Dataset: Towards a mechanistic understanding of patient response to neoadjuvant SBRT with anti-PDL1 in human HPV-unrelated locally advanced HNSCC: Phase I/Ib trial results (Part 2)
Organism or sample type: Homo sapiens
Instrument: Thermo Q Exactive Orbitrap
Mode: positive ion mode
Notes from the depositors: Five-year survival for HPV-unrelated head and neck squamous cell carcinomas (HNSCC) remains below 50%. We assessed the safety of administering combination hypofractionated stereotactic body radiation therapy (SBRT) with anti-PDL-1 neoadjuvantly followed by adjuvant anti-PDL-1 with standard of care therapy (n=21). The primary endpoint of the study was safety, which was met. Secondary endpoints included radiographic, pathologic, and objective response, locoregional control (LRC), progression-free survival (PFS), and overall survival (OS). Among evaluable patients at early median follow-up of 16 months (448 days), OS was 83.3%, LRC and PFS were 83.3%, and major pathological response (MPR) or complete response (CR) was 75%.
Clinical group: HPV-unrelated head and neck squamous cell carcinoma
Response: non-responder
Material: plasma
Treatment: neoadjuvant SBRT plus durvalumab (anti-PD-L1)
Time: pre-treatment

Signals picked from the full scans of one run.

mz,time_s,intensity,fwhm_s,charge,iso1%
209.153,119,3.3e4,2,-,-
374.326,119,3.2e4,2,-,-
83.077,119,2.1e4,4,-,-
82.998,119,1.9e4,3,-,-
282.278,119,1.8e4,3,-,-
372.310,119,2.4e5,1,-,-
423.288,119,5.9e4,1,-,-
746.603,119,4.4e4,4,-,-
99.080,119,3.2e4,2,-,-
133.032,119,1.6e4,2,-,-
769.592,119,1.6e4,5,-,-
724.526,119,1.4e4,3,-,-
746.570,119,1.3e4,3,-,-
783.572,120,3.1e5,6,-,-
480.344,120,2.6e5,2,1,31
258.279,120,1.2e5,1,-,-
809.587,120,1.2e5,10,-,-
781.555,120,5.3e4,5,-,-
725.556,120,4.4e4,6,-,-
295.226,120,4.1e4,1,-,-
112.521,120,3.6e4,5,-,-
733.614,120,2.7e4,5,-,-
742.573,120,2.6e4,3,-,-
540.364,120,2.3e4,2,-,-
502.292,120,2.2e4,1,-,-
774.598,120,1.8e4,3,-,-
797.621,120,1.5e4,3,-,-
750.542,120,1.4e4,3,-,-
398.326,120,2.0e5,1,1,29
331.247,120,6.3e4,1,-,-
277.128,120,5.5e4,1,-,-
125.096,120,5.0e4,2,-,-
352.224,120,4.8e4,1,-,-
197.165,120,3.6e4,1,-,-
246.151,120,3.0e4,1,-,-
792.589,120,2.4e4,3,-,-
144.933,120,2.0e4,4,-,-
770.603,120,1.5e4,3,-,-
424.341,121,3.3e5,1,1,29
272.258,121,8.6e4,1,-,-
256.299,121,5.4e4,2,1,21
833.586,121,1.7e4,1,-,-
828.550,121,1.6e4,3,-,-
212.019,121,1.2e5,1,-,-
548.370,121,4.2e4,2,-,-
298.346,121,3.0e4,1,-,-
136.022,121,2.3e4,3,-,-
726.560,121,1.4e4,3,-,-
772.618,121,9.0e3,4,-,-
838.629,121,8.4e3,4,-,-
766.536,122,8.3e3,6,-,-
228.195,122,2.9e5,2,1,16
250.177,122,2.2e4,2,-,-
400.341,122,2.1e5,2,1,26
526.264,122,8.4e4,1,1,33
463.232,122,6.1e4,1,1,26
531.219,122,1.6e4,1,-,-
233.110,122,9.7e3,1,-,-
511.358,122,7.4e3,3,-,-
332.330,123,8.3e4,2,1,27
402.357,123,5.3e4,2,-,-
378.240,123,1.2e4,2,-,-
426.357,123,1.7e5,2,1,27
450.320,123,5.7e4,3,1,38
432.310,123,4.5e4,2,-,-
279.093,123,4.0e4,2,-,-
191.164,123,2.4e4,2,-,-
414.300,123,2.1e4,2,-,-
213.146,123,3.2e4,3,-,-
589.301,124,1.7e4,2,-,-
283.238,124,1.1e4,3,-,-
591.317,124,1.3e5,2,1,34
251.127,124,3.4e4,1,-,-
326.377,124,2.0e4,2,-,-
769.591,124,1.0e4,4,-,-
740.521,124,7.6e3,3,-,-
540.365,124,7.3e3,2,-,-
770.566,125,6.6e3,4,-,-
761.640,125,4.5e3,4,-,-
768.552,125,5.1e3,2,-,-
225.196,125,3.6e4,2,-,-
593.332,125,2.8e4,2,-,-
158.154,126,3.2e5,2,-,-
209.153,126,1.0e5,2,1,11
371.326,126,4.9e4,2,1,35
284.330,126,2.0e4,4,-,-
822.492,126,1.5e4,9,-,-
845.493,126,1.2e4,4,-,-
194.154,126,9.4e3,3,-,-
131.956,126,6.5e3,5,-,-
437.192,127,4.9e4,2,-,-
460.268,127,2.8e4,2,-,-
104.107,127,1.5e4,4,-,-
868.488,127,6.8e3,3,-,-
299.182,127,6.5e3,6,-,-
415.211,127,1.7e5,4,1,24
432.237,127,1.0e5,2,1,27
286.143,127,5.6e4,2,-,-
453.166,127,1.3e4,2,-,-
846.498,127,8.6e3,11,-,-
144.940,127,8.1e3,6,-,-
263.081,128,4.6e4,2,-,-
112.021,128,4.8e3,6,-,-
300.289,128,1.2e4,2,-,-
135.080,129,1.1e4,4,-,-
438.196,129,1.1e4,3,-,-
281.138,129,9.3e3,4,-,-
212.200,129,8.9e4,2,-,-
113.071,129,5.0e4,2,-,-
81.045,129,4.9e4,2,-,-
428.372,130,2.5e4,2,-,-
820.490,130,2.5e4,3,-,-
848.521,130,7.8e3,8,-,-
844.489,131,2.3e4,2,-,-
430.389,131,1.8e4,2,-,-
360.362,131,1.2e4,2,-,-
144.923,131,9.6e3,2,-,-
145.040,131,5.3e3,4,-,-
74.096,132,4.2e4,4,-,-
429.372,132,3.1e4,5,-,-
129.958,132,2.3e4,9,-,-
430.376,132,1.6e4,3,-,-
104.107,133,1.6e4,2,-,-
122.096,133,8.2e3,3,-,-
100.112,133,4.1e3,3,-,-
281.164,133,3.2e4,3,-,-
140.082,134,1.5e5,3,-,-
81.045,134,1.3e5,1,-,-
113.071,134,7.8e4,1,-,-
357.278,134,2.3e4,2,-,-
84.057,134,2.0e4,1,-,-
80.049,134,8.2e3,5,-,-
385.378,134,8.8e3,8,-,-
144.837,134,1.8e4,15,-,-
144.940,134,1.6e4,4,-,-
145.022,134,1.4e4,13,-,-
822.497,134,1.3e4,5,-,-
830.564,134,1.2e4,2,-,-
145.026,134,9.2e3,7,-,-
848.523,134,7.1e3,3,-,-
836.612,134,6.9e3,6,-,-
102.947,134,4.6e3,3,-,-
805.554,135,2.4e4,5,-,-
133.960,135,1.9e4,4,-,-
828.550,135,1.6e4,5,1,50
186.008,135,1.6e4,5,-,-
143.974,135,9.6e3,5,-,-
327.214,135,8.1e3,2,-,-
792.588,135,6.0e3,3,-,-
173.941,135,1.9e4,15,-,-
104.952,135,1.0e4,14,-,-
145.029,135,1.6e4,7,-,-
253.227,136,3.2e4,2,-,-
145.127,136,1.5e4,18,-,-
332.330,136,1.0e4,4,-,-
400.377,136,7.3e3,3,-,-
145.031,137,1.9e4,13,-,-
144.934,137,1.5e4,8,-,-
148.981,137,1.3e4,17,-,-
365.135,137,5.9e3,1,-,-
145.033,139,1.1e4,8,-,-
145.041,139,9.2e3,6,-,-
171.943,139,4.5e4,15,-,-
148.987,139,2.1e4,13,-,-
106.957,139,2.0e4,16,-,-
844.489,139,1.5e4,5,-,-
131.956,139,1.5e4,1,-,-
526.291,139,9.8e3,4,-,-
369.383,139,7.7e3,10,-,-
848.522,139,6.8e3,3,-,-
732.609,139,6.3e3,2,-,-
789.616,139,1.6e4,3,-,-
144.894,139,1.1e4,6,-,-
221.870,139,6.1e3,3,-,-
105.042,140,3.6e5,8,-,-
129.957,140,2.7e4,4,-,-
104.107,140,1.8e4,3,-,-
144.933,140,1.8e4,3,-,-
830.564,140,1.2e4,7,-,-
794.566,140,1.2e4,3,-,-
217.104,140,1.1e4,5,-,-
136.022,140,1.0e4,25,-,-
829.552,140,9.0e3,4,-,-
136.112,140,8.7e3,9,-,-
144.922,140,1.0e4,3,-,-
766.573,141,6.6e3,3,-,-
510.354,141,6.6e3,5,-,-
144.941,142,1.3e4,11,-,-
81.045,142,1.2e5,2,-,-
113.071,142,8.6e4,2,-,-
76.039,142,5.8e3,2,-,-
80.948,143,8.9e4,8,-,-
253.227,143,2.2e4,2,-,-
84.057,143,1.7e4,3,-,-
304.299,143,1.5e4,7,-,-
158.964,143,1.1e4,7,-,-
354.284,143,1.1e4,4,-,-
145.018,143,8.9e3,2,-,-
111.522,143,8.1e3,7,-,-
103.131,143,7.9e3,5,-,-
